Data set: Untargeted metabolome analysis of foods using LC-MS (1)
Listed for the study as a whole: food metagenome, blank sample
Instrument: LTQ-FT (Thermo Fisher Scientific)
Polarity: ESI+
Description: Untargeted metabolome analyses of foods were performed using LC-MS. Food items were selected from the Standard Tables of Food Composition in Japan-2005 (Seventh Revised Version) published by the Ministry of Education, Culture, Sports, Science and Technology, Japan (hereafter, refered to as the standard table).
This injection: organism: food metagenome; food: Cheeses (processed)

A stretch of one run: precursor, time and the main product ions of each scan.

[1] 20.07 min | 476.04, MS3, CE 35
467.238:100
467.875:24
298.238:22
453.330:18
458.275:17
397.624:14
402.876:14
388.781:13
382.914:13
260.214:11
401.897:7
411.718:6
146.930:5
412.445:5
346.181:5
394.982:5
459.069:5
318.747:5
327.345:4
436.536:3
444.510:3

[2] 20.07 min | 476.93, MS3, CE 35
467.658:100
459.039:36
453.842:31
383.460:24
411.944:12
468.445:11
389.555:11
413.514:10
397.288:9
432.581:9
147.084:8
147.951:7
444.816:6
299.224:6
398.523:6
462.419:6
403.175:5
346.560:5
409.275:5
392.314:5
261.274:4
436.181:4

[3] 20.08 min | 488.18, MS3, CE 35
470.276:100
341.194:22
249.115:7

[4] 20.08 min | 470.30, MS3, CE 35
453.255:100
452.356:78
424.164:27
435.311:16
407.216:15

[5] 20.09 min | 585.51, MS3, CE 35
568.442:100
472.400:89
325.381:48
454.272:47
567.153:45
550.346:37
539.362:36
484.327:33
411.282:30
244.049:22
371.525:22
385.353:21
457.181:19
426.309:16
438.983:15
210.357:12
375.109:10
436.352:9
343.362:8
408.268:8
540.548:8
340.261:7

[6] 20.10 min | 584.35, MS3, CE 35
566.372:100
567.418:96
453.259:34
244.181:33
405.444:32
309.007:26
210.991:17
395.590:17
539.658:17
549.205:16
357.195:16
472.430:15
242.227:14
556.510:14
419.316:13
183.268:11
214.198:10
339.466:9
540.259:9
324.143:8
452.070:8
226.112:8

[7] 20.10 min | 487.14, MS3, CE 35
469.122:100
451.025:48
243.021:34
459.229:11
423.077:11
356.267:10
374.189:6
440.906:5
227.071:5
244.991:4
312.264:3

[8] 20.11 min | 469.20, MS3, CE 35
423.097:100
451.001:87
243.130:39
440.986:13
197.004:12
225.069:11

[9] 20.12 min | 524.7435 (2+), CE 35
475.891:100
476.560:48
467.579:3

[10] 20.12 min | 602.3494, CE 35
585.381:100
584.414:82
471.440:62
453.313:59
454.320:55
244.140:47
436.300:39
375.177:32
474.264:32
343.260:31
489.350:28
443.528:25
566.432:23
226.159:21
357.271:20
325.265:19
567.365:17
339.365:16
456.444:16
435.332:13
243.102:12
556.423:12

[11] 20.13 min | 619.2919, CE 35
488.155:100
470.371:19

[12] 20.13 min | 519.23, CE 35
354.216:100
259.140:70
277.136:67
501.242:52
372.123:41
225.089:25
483.220:18
241.186:9
326.004:7
243.221:7
465.230:7
148.128:5
455.197:4

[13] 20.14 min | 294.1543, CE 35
276.155:100

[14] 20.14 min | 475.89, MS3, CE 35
467.219:100
397.676:22
467.965:20
346.332:14
298.167:14
458.114:13
402.704:13
382.827:12
453.400:12
388.590:9
458.894:9
411.906:8
146.976:8
444.544:6
260.095:6
389.339:6
449.958:5
403.393:4
462.542:4
393.785:4
427.143:3

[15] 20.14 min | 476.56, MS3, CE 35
467.241:100
467.964:40
397.511:21
298.150:18
403.071:16
388.808:16
458.230:14
453.101:14
444.583:11
412.010:10
382.797:10
458.941:9
260.186:9
146.983:6
453.995:6
391.904:6
346.327:5
398.365:5
436.208:5
389.496:4
383.501:4
401.819:4

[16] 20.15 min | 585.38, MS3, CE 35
567.440:100
568.452:99
472.374:54
484.292:41
453.682:37
357.133:35
556.632:25
522.657:24
566.427:24
454.437:22
358.307:21
411.708:20
474.409:19
408.644:17
375.154:15
539.159:14
455.133:13
456.546:13
409.690:12
216.219:12
439.142:11
521.117:10

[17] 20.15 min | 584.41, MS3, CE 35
566.480:100
567.486:82
453.187:36
357.238:31
456.482:31
472.308:30
520.409:26
454.796:21
369.973:18
556.575:18
484.611:13
411.540:13
549.644:13
339.262:13
539.571:11
568.545:11
436.542:10
457.253:10
466.617:9
304.483:9
439.239:8
538.631:8

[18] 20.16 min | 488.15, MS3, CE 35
470.234:100
341.162:20
249.188:6

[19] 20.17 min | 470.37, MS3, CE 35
453.297:100
452.237:37
435.419:12
424.286:10
341.110:4
305.002:4
407.375:3

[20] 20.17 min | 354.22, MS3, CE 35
224.966:100
326.201:39
197.058:26
207.167:12
102.049:5

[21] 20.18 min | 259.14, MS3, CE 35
241.009:100
213.032:6
223.090:5

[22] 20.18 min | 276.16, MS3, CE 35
258.091:100
248.041:36
230.134:16
210.108:9
132.065:4

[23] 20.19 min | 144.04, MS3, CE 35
87.958:100
72.501:8

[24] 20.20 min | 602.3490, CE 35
585.502:100
584.410:74
471.442:59
489.334:57
454.303:52
453.317:40
474.181:38
244.172:36
343.273:34
375.173:31
226.184:28
436.326:23
456.305:22
325.165:21
567.521:17
426.303:17
556.405:16
342.370:16
443.333:15
457.357:14
566.451:14
357.278:14

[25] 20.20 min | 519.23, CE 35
354.194:100
259.044:73
277.126:71
501.229:64
372.131:49
225.010:37
483.242:25
240.971:18
197.142:11
326.103:6
147.910:6
465.134:4
390.248:4

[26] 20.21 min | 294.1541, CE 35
276.197:100

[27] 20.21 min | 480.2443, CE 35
276.167:100
333.243:68
462.277:58
445.408:17
463.369:15
351.412:10
186.092:9
470.898:7
259.175:7
258.240:6
471.772:6
379.985:5
473.991:5
431.819:4
166.173:3
288.320:3

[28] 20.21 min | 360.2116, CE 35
213.010:100
185.127:14
148.073:9
342.156:3
350.753:3

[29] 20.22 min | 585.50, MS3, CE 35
472.428:100
522.328:45
454.156:44
539.494:40
484.546:19
210.209:17
375.406:16
325.460:13
357.905:13
567.863:9
540.668:9
557.609:8
568.531:8
343.458:7
457.545:7
393.280:7
505.245:7
196.566:5
550.580:5
474.523:4
216.354:4
456.360:4

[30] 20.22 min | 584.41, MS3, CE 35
566.435:100
567.386:95
472.339:75
568.575:42
549.300:41
453.284:39
206.325:33
539.408:32
339.257:30
293.363:21
437.481:21
478.543:20
375.460:19
556.485:18
548.351:16
210.319:16
439.946:15
408.351:13
521.579:12
358.354:11
324.258:10
468.242:9

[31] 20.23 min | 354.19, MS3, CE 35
224.938:100
326.199:18
197.097:17
206.997:6
336.217:4

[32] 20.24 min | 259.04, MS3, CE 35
241.016:100
213.181:8
223.168:5
194.895:4

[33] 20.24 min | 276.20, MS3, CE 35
258.092:100
248.133:37
230.104:14
210.132:7

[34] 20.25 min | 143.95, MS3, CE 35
87.845:100

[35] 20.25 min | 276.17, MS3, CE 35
258.148:100
129.060:79
259.153:52
84.128:14
240.974:6
130.226:6
222.232:3

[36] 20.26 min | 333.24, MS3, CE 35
129.067:100
186.122:76
288.106:36
315.506:32
314.906:29
316.172:17
233.158:16
270.187:8
298.299:6

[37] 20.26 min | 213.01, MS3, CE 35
185.137:100

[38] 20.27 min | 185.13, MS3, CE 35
85.961:100
156.725:25
72.058:12

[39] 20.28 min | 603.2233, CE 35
470.136:100
452.209:54
585.373:35
584.695:21
471.342:12
567.303:8
244.072:8
454.382:7
453.455:7
375.039:6
426.288:5
364.250:5
408.248:5
474.275:5
489.465:5
357.287:5
343.227:4
325.302:4
436.258:4
341.141:4
358.378:3
456.371:3

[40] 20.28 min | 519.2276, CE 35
354.171:100
259.145:69
277.141:66
501.099:60
372.195:48
225.018:33
483.238:30
241.126:16
197.110:7
326.180:6
465.271:6
243.067:5
509.526:5

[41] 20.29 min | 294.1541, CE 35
276.150:100

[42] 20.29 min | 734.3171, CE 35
603.225:100
518.205:95
611.223:39
717.840:35
570.347:33
560.445:27
636.270:22
588.458:21
698.636:19
644.220:18
601.429:18
552.194:17
716.458:17
323.311:17
633.475:16
276.085:15
600.282:15
315.342:12
625.405:12
374.270:10
690.305:9
329.363:9

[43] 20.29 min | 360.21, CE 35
213.015:100
185.042:18
342.063:14
148.044:12
324.197:3

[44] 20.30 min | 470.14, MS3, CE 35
452.279:100
442.210:4
341.046:4

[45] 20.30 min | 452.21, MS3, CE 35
435.311:100
323.208:46
212.967:14
434.403:9
423.873:4
222.101:4

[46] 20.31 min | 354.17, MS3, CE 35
225.049:100
326.099:22
196.973:12
207.151:9
130.042:5

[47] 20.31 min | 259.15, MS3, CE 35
241.145:100
213.045:12
222.849:4

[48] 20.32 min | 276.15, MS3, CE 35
258.105:100
248.062:37
230.147:19
210.072:12
131.941:4
143.913:4

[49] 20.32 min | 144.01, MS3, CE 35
87.789:100

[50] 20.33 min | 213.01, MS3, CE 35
185.126:100

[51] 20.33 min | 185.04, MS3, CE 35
85.973:100
71.902:26
99.853:16
156.691:8
167.778:7

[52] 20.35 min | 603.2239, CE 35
470.095:100
452.224:56
585.377:31
584.763:12
567.233:9
471.268:7
364.249:5
454.277:4
341.249:4
453.297:3
442.306:3
244.136:3
426.279:3

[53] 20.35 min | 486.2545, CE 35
373.225:100
258.097:72
259.138:46
276.179:37
468.283:18
241.090:18
339.286:12
211.069:9
321.299:6
226.147:4
357.262:4
469.255:4

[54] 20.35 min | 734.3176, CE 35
603.365:100
570.059:78
517.571:56
518.364:50
684.403:48
552.296:39
585.471:38
378.189:38
570.706:32
542.463:26
546.294:26
560.445:24
671.466:20
358.880:19
614.668:19
588.229:18
686.190:17
475.014:17
483.181:16
716.233:16
344.209:15
470.088:15

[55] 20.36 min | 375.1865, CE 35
242.064:100
358.192:15
225.085:14
357.140:14

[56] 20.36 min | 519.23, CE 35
354.166:100
259.152:69
277.076:56
501.218:48
225.023:34
372.207:33
483.291:22
241.050:18
500.601:11
465.224:8
148.054:6
326.131:5
197.124:5
455.229:4

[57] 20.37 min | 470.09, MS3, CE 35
452.212:100
442.159:8
453.125:4
426.187:4
341.184:4

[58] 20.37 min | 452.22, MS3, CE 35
435.204:100
323.123:32
213.049:14
222.128:5
424.183:5
279.114:5
407.308:3

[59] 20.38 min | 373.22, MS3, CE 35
226.152:100
356.326:59
276.208:10
355.313:8
258.182:5
198.288:4
259.031:4

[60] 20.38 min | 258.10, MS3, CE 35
240.152:100
212.057:78
128.954:34
82.907:12

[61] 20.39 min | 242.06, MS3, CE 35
225.122:100
85.951:41
130.932:9
213.986:7

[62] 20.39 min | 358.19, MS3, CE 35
341.144:100
340.109:18
229.472:13
243.185:9
312.998:7
244.118:5
227.105:5
330.188:4

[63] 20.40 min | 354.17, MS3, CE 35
225.142:100
207.257:14
197.286:7
102.084:6
326.245:4
308.222:3
